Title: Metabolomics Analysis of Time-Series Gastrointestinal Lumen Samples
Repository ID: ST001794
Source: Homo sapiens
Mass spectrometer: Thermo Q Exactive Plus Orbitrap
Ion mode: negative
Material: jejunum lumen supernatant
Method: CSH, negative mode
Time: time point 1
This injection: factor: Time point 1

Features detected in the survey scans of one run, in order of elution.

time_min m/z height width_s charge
0.08 177.9472 1.0e5 3 -
0.08 211.0655 8.1e4 5 -
0.10 212.0988 1.5e5 3 -
0.11 114.9344 4.5e5 3 -
0.11 211.2266 1.8e5 4 -
0.11 212.0956 2.4e5 3 -
0.11 212.0476 1.8e5 3 -
0.12 118.9677 1.1e5 7 -
0.12 316.9220 9.8e4 6 -
0.13 256.9550 8.7e4 3 -
0.14 135.0340 1.8e5 7 -
0.15 325.1825 1.1e5 13 -
0.15 236.8687 9.2e4 4 -
0.15 167.8349 8.1e4 4 -
0.16 132.0186 8.4e4 2 -
0.16 490.8702 7.9e4 4 -
0.17 209.9329 1.4e5 4 -
0.17 157.0139 8.5e4 4 -
0.17 222.0157 7.6e4 3 -
0.19 199.1689 1.2e5 2 -
0.19 368.2448 9.1e4 6 -
0.19 352.9274 7.6e4 5 -
0.19 226.0895 6.6e4 10 -
0.21 135.0340 2.3e5 5 -
0.21 116.0236 8.6e4 3 -
0.22 169.8323 1.1e5 3 -
0.23 144.9727 3.0e5 9 -
0.23 297.9962 8.6e4 3 -
0.23 256.9553 8.3e4 4 -
0.23 160.8666 1.4e5 10 -
0.24 137.0257 2.2e5 8 -
0.24 197.0469 8.0e4 7 -
0.25 158.8691 1.5e5 14 -
0.25 134.8632 1.0e5 2 -
0.26 135.0340 1.9e5 7 -
0.27 147.9447 1.3e5 14 -
0.28 126.9994 3.4e5 19 -
0.28 260.9153 1.3e5 2 -
0.28 215.0666 5.8e4 2 -
0.29 287.9098 1.1e5 6 -
0.29 149.9429 8.2e4 7 -
0.30 220.9548 1.2e5 5 -
0.32 246.9797 1.4e5 10 -
0.32 212.0431 8.3e4 4 -
0.32 212.0956 1.9e5 15 -
0.33 202.9857 1.1e5 3 -
0.34 268.9000 8.8e4 2 -
0.35 384.0916 2.0e5 1 -
0.35 132.8661 2.0e5 8 -
0.35 399.0911 1.9e5 2 -
0.35 367.0656 1.7e5 1 -
0.35 134.8632 1.5e5 2 -
0.35 258.9904 1.4e5 2 -
0.35 339.0704 1.3e5 1 -
0.36 139.0243 1.7e5 1 -
0.36 186.0391 1.5e5 2 -
0.36 187.0233 1.2e5 2 -
0.37 395.0964 4.6e5 3 -
0.37 237.0390 4.4e5 3 -
0.37 390.1686 3.7e5 2 -
0.37 253.0704 2.9e5 3 -
0.37 161.0226 2.7e5 2 -
0.37 199.0597 2.7e5 2 -
0.37 171.0281 2.7e5 2 -
0.37 257.0650 2.5e5 3 -
0.37 356.1444 2.2e5 3 -
0.37 185.0438 2.1e5 2 -
0.37 153.0175 2.0e5 2 -
0.37 223.0595 1.8e5 2 -
0.37 229.0701 1.7e5 2 -
0.37 115.0019 1.6e5 2 -
0.37 265.0706 1.5e5 3 -
0.37 200.0546 1.5e5 2 -
0.37 243.0497 1.5e5 2 -
0.37 133.0488 1.4e5 3 -
0.37 236.0550 1.3e5 1 -
0.37 159.0282 1.2e5 1 -
0.37 225.0386 1.2e5 2 -
0.37 261.0598 1.0e5 3 -
0.37 289.0552 9.2e4 2 -
0.37 543.0965 4.5e5 3 -
0.37 181.0490 4.3e5 3 -
0.37 551.1236 3.6e5 2 -
0.37 349.1177 3.6e5 2 -
0.37 251.0548 3.1e5 3 -
0.37 383.1179 3.0e5 2 -
0.37 430.0968 2.9e5 2 1
0.37 271.0810 2.9e5 3 -
0.37 239.0544 2.9e5 2 -
0.37 483.1118 2.9e5 2 -
0.37 241.1177 2.7e5 2 -
0.37 363.0968 2.5e5 3 -
0.37 433.1117 2.5e5 3 -
0.37 529.1327 2.4e5 3 -
0.37 161.0073 2.4e5 2 -
0.37 355.1021 2.4e5 2 -
0.37 241.0699 2.3e5 3 -
0.37 165.0037 2.3e5 2 -
0.37 293.0651 2.2e5 2 -
0.37 415.0324 2.2e5 2 -
